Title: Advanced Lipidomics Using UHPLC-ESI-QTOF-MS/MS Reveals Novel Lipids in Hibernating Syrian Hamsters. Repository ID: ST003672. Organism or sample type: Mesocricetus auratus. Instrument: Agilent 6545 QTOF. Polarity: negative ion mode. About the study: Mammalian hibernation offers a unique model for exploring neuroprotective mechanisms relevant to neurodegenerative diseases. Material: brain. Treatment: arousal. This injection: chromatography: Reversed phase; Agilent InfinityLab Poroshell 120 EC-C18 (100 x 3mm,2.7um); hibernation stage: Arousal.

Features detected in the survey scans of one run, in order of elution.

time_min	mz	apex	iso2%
14.96	446.969	7.8e2	-
14.96	225.993	7.1e2	-
14.97	482.297	1.0e3	-
14.97	992.921	8.9e2	-
14.97	818.951	8.5e2	-
14.98	297.151	4.7e3	-
14.98	121.028	2.0e3	-
14.98	305.057	9.2e2	-
14.98	778.594	7.7e2	-
14.99	337.203	1.2e3	-
14.99	528.965	1.0e3	-
15.00	255.196	8.6e2	-
15.02	304.046	1.3e3	-
15.02	745.010	7.1e2	-
15.03	137.024	6.9e2	-
15.04	398.334	6.9e2	-
15.04	288.994	8.0e2	-
15.04	417.209	6.8e2	-
15.05	322.966	1.7e3	-
15.05	882.974	8.8e2	-
15.05	1136.899	7.9e2	-
15.05	475.321	6.7e2	-
15.06	340.202	3.9e3	-
15.08	523.367	9.4e2	-
15.09	663.002	8.7e2	-
15.09	446.962	8.1e2	-
15.09	145.049	7.0e2	-
15.09	495.440	7.9e2	-
15.10	786.992	8.5e2	-
15.12	181.009	7.7e2	-
15.13	513.020	7.5e2	-
15.14	341.198	1.1e3	-
15.14	746.975	9.1e2	-
15.15	345.014	3.1e3	-
15.15	305.055	8.2e2	-
15.16	1112.897	6.7e2	-
15.17	213.149	7.8e2	-
15.17	731.006	7.6e2	-
15.17	801.002	6.6e2	-
15.18	143.021	1.1e3	-
15.18	552.030	8.8e2	-
15.18	566.994	6.9e2	-
15.19	263.011	1.2e3	-
15.22	709.942	6.8e2	-
15.24	326.186	4.2e3	-
15.24	955.970	1.3e3	-
15.24	139.005	9.6e2	-
15.24	731.006	6.9e2	-
15.28	551.024	4.4e3	-
15.28	828.980	8.2e2	-
15.28	577.027	6.9e2	-
15.29	199.169	1.3e3	-
15.29	582.369	6.9e2	-
15.29	482.320	1.1e3	-
15.29	207.011	7.7e2	-
15.29	591.027	7.2e2	-
15.30	195.024	1.0e3	-
15.30	567.006	7.8e2	-
15.30	962.911	7.7e2	-
15.30	563.027	7.1e2	-
15.31	790.947	7.2e2	-
15.34	591.022	7.6e2	-
15.34	242.220	7.7e2	-
15.38	446.965	8.2e2	-
15.39	591.000	7.9e2	-
15.39	663.001	8.1e2	-
15.40	381.232	8.4e2	-
15.40	241.179	7.0e2	-
15.42	353.202	1.2e3	-
15.43	446.969	8.1e2	-
15.43	801.010	7.0e2	-
15.44	446.979	7.5e2	-
15.45	689.015	1.5e3	-
15.45	157.086	7.3e2	-
15.48	305.056	1.2e3	-
15.48	138.018	8.9e2	-
15.48	426.365	8.1e2	-
15.49	306.217	1.2e3	-
15.49	482.319	1.2e3	-
15.49	110.975	7.0e2	-
15.49	388.997	7.3e2	-
15.50	119.946	1.3e3	-
15.54	872.949	9.1e2	-
15.55	199.097	7.9e2	-
15.56	983.994	1.3e3	-
15.57	352.212	8.4e2	-
15.57	383.350	7.2e2	-
15.59	242.965	7.1e2	-
15.59	498.992	6.9e2	-
15.61	759.999	7.9e2	-
15.61	255.196	7.4e2	-
15.63	870.966	6.7e2	-
15.64	778.592	9.1e2	-
15.65	399.022	1.2e3	-
15.66	976.926	9.4e2	-
15.68	1020.956	9.8e2	60
15.68	801.013	7.9e2	-
15.69	446.963	8.7e2	-
15.69	382.376	8.0e2	-
15.69	653.195	7.0e2	-
15.70	397.225	7.1e2	-
15.70	977.930	6.9e2	-
15.71	446.965	9.4e2	-
15.72	458.976	7.6e2	-
15.72	842.963	7.4e2	-
15.75	776.962	1.0e3	-
15.75	557.176	7.7e2	-
15.75	786.991	6.9e2	-
15.76	482.297	9.5e2	-
15.76	731.006	8.2e2	-
15.77	595.994	1.2e3	-
15.79	113.022	1.8e3	-
15.79	940.954	1.0e3	-
15.79	842.968	6.6e2	-
15.81	815.988	8.2e2	-
15.83	806.987	1.1e3	-
15.83	1051.869	7.3e2	-
15.84	321.209	6.7e2	-
15.84	734.962	8.6e2	-
15.85	101.060	9.2e2	-
15.85	213.149	7.1e2	-
15.86	282.952	8.5e2	-
15.88	327.182	1.4e3	-
15.89	298.246	6.7e2	-
15.89	715.019	1.4e3	-
15.89	858.950	7.7e2	-
15.90	266.149	8.5e2	-
15.90	307.996	6.9e2	-
15.91	242.175	1.3e3	-
15.93	636.006	8.0e2	-
15.94	277.027	2.4e3	-
15.94	567.003	9.6e2	-
15.94	820.909	7.2e2	-
15.97	446.962	1.0e3	-
15.98	570.971	8.7e2	-
15.98	552.030	7.7e2	-
15.99	790.946	9.0e2	-
15.99	137.024	7.0e2	-
16.00	842.959	7.9e2	-
16.00	397.225	7.9e2	-
16.00	566.996	7.0e2	-
16.02	940.954	9.9e2	-
16.02	828.979	8.3e2	-
16.02	832.931	7.1e2	-
16.02	566.027	7.0e2	-
16.04	446.966	9.2e2	-
16.04	591.021	8.6e2	-
16.04	523.367	6.8e2	-
16.05	305.056	9.8e2	-
16.05	652.970	6.9e2	-
16.06	650.978	1.8e3	-
16.06	173.080	7.2e2	-
16.07	571.192	6.8e2	-
16.08	778.591	8.7e2	-
16.08	567.002	7.7e2	-
16.08	241.179	6.7e2	-
16.08	778.604	6.8e2	-
16.09	554.003	6.9e2	-
16.09	255.195	6.7e2	-
16.11	180.015	7.4e2	-
16.12	890.700	7.7e2	-
16.12	942.001	7.6e2	-
16.12	426.365	7.0e2	-
16.13	842.962	7.8e2	-
16.14	580.995	8.5e2	-
16.14	282.952	8.4e2	-
16.16	446.963	8.9e2	-
16.16	801.014	7.6e2	-
16.18	199.006	8.2e2	-
16.19	1079.977	1.0e3	-
16.19	704.986	7.8e2	-
16.23	239.127	7.4e2	-
16.24	442.036	7.4e2	-
16.25	676.996	8.5e2	-
16.27	298.245	7.1e2	-
16.29	213.185	1.1e3	-
16.29	842.975	7.1e2	-
16.30	187.096	1.5e3	-
16.30	145.049	6.9e2	-
16.31	664.971	6.8e2	-
16.32	565.024	3.3e3	-
16.33	444.007	6.9e2	-
16.33	842.963	6.8e2	-
16.33	482.320	1.1e3	-
16.33	566.996	7.4e2	-
16.34	482.298	7.6e2	-
16.37	936.998	7.2e2	-
16.37	313.237	6.8e2	-
16.38	498.993	8.8e2	-
16.38	181.991	7.7e2	-
16.38	397.225	7.6e2	-
16.39	446.959	8.5e2	-
16.40	832.931	7.8e2	-
16.40	128.034	7.3e2	-
16.43	110.974	6.7e2	-
16.45	446.968	8.2e2	-
16.45	694.964	7.3e2	-
16.46	773.004	1.1e3	-
16.47	622.983	9.2e2	-
16.47	868.993	8.0e2	-
